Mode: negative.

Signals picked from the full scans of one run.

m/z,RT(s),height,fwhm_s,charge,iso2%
102.946,583,2.7e1,4,-,-
243.879,583,3.0e0,3,-,-
100.934,584,3.2e1,7,-,-
103.924,584,9.1e0,6,-,-
218.865,584,9.1e0,4,-,-
129.873,584,7.1e0,3,-,-
180.908,584,5.1e0,2,-,-
125.877,585,3.7e1,6,-,-
635.229,586,3.0e0,4,-,-
132.870,586,2.0e0,5,-,-
162.936,586,5.1e0,4,-,-
727.572,586,2.0e0,5,-,-
135.899,587,1.1e1,4,-,-
183.013,587,1.0e1,4,-,-
171.883,587,6.1e0,5,-,-
114.942,587,1.1e1,5,-,-
207.838,587,1.1e1,10,-,-
144.931,587,1.1e1,4,-,-
205.839,588,1.4e1,3,-,-
159.867,588,1.1e1,5,-,-
103.920,588,8.9e0,6,-,-
143.984,588,6.1e0,4,-,-
178.983,588,9.8e0,3,-,-
621.270,588,4.1e0,6,-,-
167.868,588,3.0e0,6,-,-
125.873,589,3.3e1,4,-,-
173.875,589,1.9e1,4,-,-
102.951,589,2.6e1,13,-,-
168.839,589,1.0e1,5,-,-
175.880,589,5.1e0,5,-,-
100.935,590,3.1e1,5,-,-
118.996,590,6.1e0,5,-,-
162.844,591,1.9e1,6,-,-
119.918,591,3.0e0,7,-,-
136.894,591,1.1e1,11,-,-
101.933,592,1.3e1,5,-,-
144.923,592,1.2e1,4,-,-
486.286,592,1.0e1,6,-,-
129.868,592,4.1e0,5,-,-
125.877,592,3.8e1,5,-,-
134.895,593,1.8e1,7,-,-
405.268,593,1.2e1,5,-,-
217.860,593,1.0e1,8,-,-
170.834,593,1.5e1,5,-,-
153.871,593,9.1e0,17,-,-
168.835,593,8.0e0,4,-,-
265.837,594,3.0e0,5,-,-
137.008,595,3.5e1,8,-,-
160.845,596,1.9e1,3,-,-
177.861,596,6.7e0,4,-,-
103.924,596,1.3e1,7,-,-
136.887,596,1.1e1,8,-,-
135.899,596,8.1e0,4,-,-
151.873,596,5.1e0,3,-,-
187.979,596,4.1e0,4,-,-
203.837,597,3.0e0,3,-,-
197.809,597,2.2e1,12,-,-
162.841,597,1.9e1,4,-,-
162.983,597,1.1e1,11,-,-
165.911,597,3.2e0,5,-,-
173.876,598,1.4e1,5,-,-
272.790,598,6.1e0,4,-,-
125.875,598,3.7e1,16,-,-
100.931,598,2.7e1,6,-,-
127.874,598,2.3e1,9,-,-
249.197,598,1.5e1,4,-,-
118.993,599,8.1e0,4,-,-
215.872,599,7.1e0,4,-,-
207.834,600,1.3e1,6,-,-
144.917,600,1.5e1,7,-,-
146.938,600,1.1e1,4,-,-
206.973,601,1.4e1,12,-,-
532.295,601,4.3e0,4,-,-
172.831,601,1.0e1,6,-,-
112.987,602,1.2e1,4,-,-
531.275,602,2.0e1,5,-,-
101.934,602,6.4e0,5,-,-
118.996,602,5.1e0,3,-,-
170.834,603,1.5e1,7,-,-
199.854,603,1.5e1,3,-,-
161.864,603,1.3e1,5,-,-
172.867,603,1.2e1,5,-,-
172.834,604,1.1e1,6,-,-
145.934,604,8.3e0,4,-,-
197.859,604,6.7e0,4,-,-
676.372,605,2.1e1,5,-,-
103.921,605,1.7e1,16,-,-
146.940,605,1.2e1,5,-,-
721.364,605,3.4e1,5,-,-
141.868,605,1.4e1,2,-,-
118.929,606,1.2e1,4,-,-
134.993,606,1.0e1,7,-,-
144.924,607,8.2e0,2,-,-
122.900,607,8.1e0,7,-,-
101.941,607,8.0e0,6,-,-
774.289,607,7.1e0,3,-,-
129.866,607,5.0e0,5,-,-
262.875,607,4.8e0,4,-,-
153.867,607,4.1e0,5,-,-
197.806,608,2.1e1,5,-,-
125.930,608,1.7e1,14,-,-
249.153,608,1.5e1,4,-,-
114.938,608,1.3e1,4,-,-
199.806,608,1.1e1,5,-,-
137.010,608,4.1e1,14,-,-
676.353,608,1.8e1,5,-,-
144.920,609,1.3e1,4,-,-
174.834,609,6.1e0,4,-,-
100.932,609,2.3e1,8,-,-
127.872,610,2.9e1,9,-,-
249.190,610,1.6e1,6,-,-
114.932,610,1.1e1,3,-,-
134.984,610,9.5e0,7,-,-
141.860,610,7.1e0,4,-,-
125.873,610,2.8e1,3,-,-
123.905,610,8.1e0,4,-,-
195.809,611,2.0e1,4,-,-
135.903,611,8.0e0,6,-,-
143.866,613,1.1e1,6,-,-
136.892,613,9.1e0,5,-,-
186.896,613,3.0e0,4,-,-
100.931,614,2.4e1,5,-,-
178.980,614,1.0e1,4,-,-
117.928,614,3.1e1,13,-,-
183.015,614,1.2e1,5,-,-
161.869,615,1.1e1,6,-,-
118.929,615,1.0e1,6,-,-
405.271,615,1.3e1,4,-,-
146.939,615,1.1e1,3,-,-
172.835,616,1.4e1,8,-,-
174.824,616,7.1e0,6,-,-
199.862,616,6.1e0,3,-,-
125.871,616,2.7e1,5,-,-
187.981,616,5.1e0,7,-,-
137.010,617,3.7e1,20,-,-
187.853,617,1.4e1,8,-,-
183.021,617,1.1e1,5,-,-
118.999,617,6.1e0,5,-,-
197.810,618,2.4e1,4,-,-
125.928,618,1.4e1,5,-,-
157.863,618,6.1e0,4,-,-
125.874,619,3.2e1,7,-,-
531.285,619,2.2e1,5,-,-
178.973,619,1.0e1,4,-,-
141.870,619,1.0e1,7,-,-
134.991,621,1.1e1,5,-,-
123.899,621,8.1e0,5,-,-
485.287,621,2.3e1,4,-,-
162.980,621,1.0e1,4,-,-
117.931,622,2.7e1,8,-,-
159.865,622,1.0e1,3,-,-
146.943,622,1.0e1,6,-,-
134.898,622,2.6e1,4,-,-
183.013,622,1.0e1,7,-,-
112.985,622,9.1e0,6,-,-
143.865,622,6.1e0,6,-,-
197.810,623,2.4e1,2,-,-
100.934,623,2.3e1,9,-,-
135.902,623,9.1e0,13,-,-
123.904,623,5.1e0,5,-,-
161.858,624,1.4e1,4,-,-
125.929,624,1.1e1,3,-,-
155.864,624,5.8e0,4,-,-
127.868,625,2.4e1,3,-,-
721.354,625,2.1e1,4,-,-
405.257,625,1.2e1,3,-,-
164.844,625,8.1e0,3,-,-
206.830,626,5.1e0,5,-,-
201.803,626,4.1e0,4,-,-
199.859,627,7.1e0,7,-,-
218.862,627,9.1e0,6,-,-
649.297,627,7.1e0,4,-,-
195.813,628,2.4e1,14,-,-
162.987,628,8.1e0,4,-,-
100.934,629,2.3e1,5,-,-
125.929,629,1.4e1,3,-,-
249.152,629,9.3e0,3,-,-
153.864,629,4.1e0,4,-,-
197.807,629,2.6e1,8,-,-
125.873,630,3.6e1,5,-,-
125.931,630,1.0e1,3,-,-
205.844,631,1.2e1,9,-,-
129.871,631,5.1e0,5,-,-
146.939,631,1.4e1,4,-,-
143.868,631,1.2e1,4,-,-
118.994,632,1.2e1,6,-,-
118.927,632,8.1e0,4,-,-
153.870,632,8.1e0,3,-,-
162.841,633,3.0e1,4,-,-
100.930,633,2.4e1,5,-,-
103.922,633,1.7e1,6,-,-
137.008,633,3.4e1,7,-,-
173.876,633,1.4e1,10,-,-
205.852,633,7.1e0,3,-,-
135.910,633,6.1e0,4,-,-
172.833,634,1.2e1,4,-,-
721.360,634,2.2e1,6,-,-
159.869,634,1.5e1,3,-,-
179.847,634,8.9e0,5,-,-
163.845,635,9.2e0,5,-,-
145.930,636,1.4e1,4,-,-
114.932,636,1.3e1,5,-,-
137.904,636,3.0e0,6,-,-
675.362,636,3.7e1,12,1,-
170.837,636,1.5e1,3,-,-
162.981,636,1.3e1,7,-,-
176.845,636,6.4e0,3,-,-
160.847,637,2.8e1,4,-,-
405.268,637,1.8e1,7,-,-
114.938,637,1.3e1,4,-,-
127.873,637,2.4e1,21,-,-
136.888,637,1.7e1,5,-,-
200.848,637,5.8e0,3,-,-
207.842,639,1.0e1,5,-,-
153.870,639,6.1e0,3,-,-
241.799,639,5.1e0,6,-,-
262.863,639,8.1e0,4,-,-
405.273,640,1.7e1,8,-,-
155.868,640,7.1e0,3,-,-
126.927,640,5.9e0,4,-,-
112.983,640,9.2e0,6,-,-
123.901,640,5.6e0,6,-,-
102.948,641,2.4e1,31,-,-
125.930,641,1.8e1,8,-,-
153.872,641,9.1e0,4,-,-
143.869,641,8.1e0,4,-,-
151.872,641,6.1e0,8,-,-
187.983,642,8.1e0,8,-,-
145.929,642,1.4e1,5,-,-
112.987,643,8.1e0,4,-,-
170.836,643,1.7e1,4,-,-
176.833,644,6.1e0,4,-,-
134.985,644,1.1e1,3,-,-
178.982,645,1.2e1,4,-,-
143.992,645,6.1e0,4,-,-
100.933,645,2.9e1,30,-,-
125.875,646,3.9e1,43,-,-
183.010,646,1.1e1,6,-,-
118.927,647,1.1e1,8,-,-
117.929,647,3.3e1,25,-,-
160.845,647,2.9e1,25,-,-
103.924,647,1.2e1,7,-,-
162.983,648,1.5e1,11,-,-
153.874,648,9.1e0,11,-,-
207.834,648,7.1e0,3,-,-
155.870,648,7.1e0,5,-,-
197.811,648,3.0e1,16,-,-
168.837,648,1.2e1,5,-,-
195.811,649,1.7e1,4,-,-
190.927,649,6.1e0,4,-,-
123.905,649,5.1e0,7,-,-
162.840,649,2.3e1,23,-,-
125.929,649,1.7e1,10,-,-
163.863,649,1.1e1,5,-,-
123.911,649,4.1e0,5,-,-
217.863,650,5.1e0,6,-,-
200.855,651,6.1e0,4,-,-
262.853,651,6.1e0,4,-,-
122.896,651,7.1e0,4,-,-
136.898,652,1.3e1,6,-,-
141.866,652,1.1e1,6,-,-
207.840,652,1.1e1,3,-,-
169.893,654,7.6e0,5,-,-
174.876,654,8.1e0,3,-,-
218.871,654,6.8e0,5,-,-
118.988,654,4.1e0,5,-,-
162.987,655,1.1e1,5,-,-
172.827,655,1.0e1,4,-,-
168.841,655,1.7e1,5,-,-
103.923,655,1.1e1,14,-,-
164.839,656,1.0e1,5,-,-
197.810,657,3.1e1,7,-,-
145.930,657,1.0e1,4,-,-
141.871,657,9.1e0,4,-,-
266.153,657,3.0e0,4,-,-
161.861,657,1.6e1,7,-,-
114.935,657,1.5e1,13,-,-
173.871,658,1.7e1,6,-,-
165.864,659,5.1e0,5,-,-
176.828,659,4.1e0,4,-,-
170.834,659,2.1e1,9,-,-
146.936,659,1.3e1,8,-,-
178.981,659,7.1e0,4,-,-
265.150,660,2.8e1,8,-,-
199.856,661,1.1e1,10,-,-
188.848,662,7.9e0,3,-,-
184.864,662,5.1e0,5,-,-
117.926,662,2.5e1,7,-,-
207.835,662,1.1e1,5,-,-
180.864,662,7.2e0,4,-,-
103.918,663,1.2e1,8,-,-
141.868,663,1.4e1,8,-,-
157.866,663,6.5e0,3,-,-
162.839,664,2.1e1,6,-,-
170.836,664,2.2e1,10,-,-
112.982,664,8.1e0,9,-,-
123.904,665,7.1e0,6,-,-
195.808,665,2.5e1,5,-,-
162.986,665,1.1e1,10,-,-
297.157,666,1.7e1,4,-,-
199.811,666,1.4e1,5,-,-
339.197,666,1.2e1,6,-,-
101.936,666,9.1e0,8,-,-
206.832,666,6.1e0,6,-,-
157.863,667,8.1e0,4,-,-
197.809,667,3.5e1,5,-,-
137.010,667,3.3e1,50,-,-
143.871,667,7.1e0,8,-,-
141.873,668,1.2e1,8,-,-
164.839,668,1.1e1,3,-,-
178.974,668,7.1e0,4,-,-
127.871,669,2.7e1,14,-,-
199.807,670,1.5e1,3,-,-
172.830,670,1.7e1,4,-,-
207.839,671,1.6e1,4,-,-
114.938,671,1.2e1,3,-,-
485.286,671,1.2e1,7,-,-
146.936,671,1.2e1,5,-,-
195.813,672,2.9e1,7,-,-
134.896,672,2.8e1,8,-,-
297.158,672,1.6e1,5,-,-
170.832,672,1.8e1,4,-,-
178.979,672,1.1e1,10,-,-
209.833,672,7.1e0,3,-,-
161.864,673,1.7e1,5,-,-
114.934,673,1.0e1,8,-,-
162.983,673,1.3e1,5,-,-
182.866,673,7.1e0,4,-,-
143.868,674,1.1e1,3,-,-
200.850,674,4.8e0,5,-,-
168.847,675,1.4e1,4,-,-
112.985,675,1.1e1,4,-,-
174.863,675,9.3e0,4,-,-
162.843,676,2.9e1,5,-,-
125.929,676,1.8e1,14,-,-
103.925,676,1.2e1,3,-,-
155.866,676,7.1e0,5,-,-
127.873,676,2.6e1,13,-,-
197.809,677,3.1e1,6,-,-
135.897,677,8.1e0,11,-,-
153.877,677,9.1e0,6,-,-
100.933,678,3.8e1,33,-,-
172.833,678,1.3e1,5,-,-
183.015,678,1.0e1,5,-,-
272.790,678,6.1e0,5,-,-
145.932,679,1.1e1,9,-,-
187.852,679,9.1e0,3,-,-
171.900,679,6.1e0,3,-,-
129.937,679,3.0e0,4,-,-
195.814,680,3.0e1,13,-,-
125.876,680,3.7e1,21,-,-
197.813,680,3.0e1,7,-,-
173.875,681,1.1e1,5,-,-
160.845,681,2.9e1,8,-,-
162.840,682,3.4e1,4,-,-
174.869,682,1.7e1,4,-,-
113.930,682,1.1e1,4,-,-
337.208,682,4.4e0,3,-,-
101.947,682,7.1e0,2,-,-
136.895,683,1.4e1,11,-,-
172.828,683,1.1e1,4,-,-
339.207,683,6.1e0,4,-,-
118.930,684,1.0e1,9,-,-
183.016,684,9.1e0,4,-,-
206.826,684,7.1e0,4,-,-
180.862,685,7.2e0,5,-,-
162.986,685,1.1e1,12,-,-
164.834,685,9.0e0,6,-,-
297.159,686,1.7e1,4,-,-
143.867,686,9.1e0,4,-,-
134.989,686,8.1e0,3,-,-
216.853,686,5.1e0,5,-,-
162.837,687,2.4e1,4,-,-
123.905,687,7.1e0,7,-,-
197.808,687,2.9e1,5,-,-
141.870,687,1.3e1,5,-,-
102.948,688,1.9e1,15,-,-
653.379,688,7.1e0,4,-,-
153.872,689,7.6e0,10,-,-
129.867,689,5.1e0,3,-,-
297.155,690,2.0e1,4,-,-
174.864,690,1.1e1,7,-,-
163.862,690,1.0e1,4,-,-
405.277,691,2.2e1,7,-,-
101.940,691,8.3e0,5,-,-
134.993,691,8.1e0,4,-,-
505.265,692,1.8e1,6,-,-
159.870,692,1.1e1,8,-,-
134.896,693,3.0e1,35,-,-
170.834,693,2.1e1,3,-,-
174.827,693,1.0e1,6,-,-
118.922,693,1.0e1,6,-,-
127.870,694,2.5e1,20,-,-
168.838,694,1.7e1,9,-,-
118.989,694,8.1e0,3,-,-
241.796,694,6.1e0,5,-,-
206.974,695,1.1e1,6,-,-
125.876,695,3.3e1,21,-,-
101.928,695,4.8e0,4,-,-
162.985,696,1.5e1,8,-,-
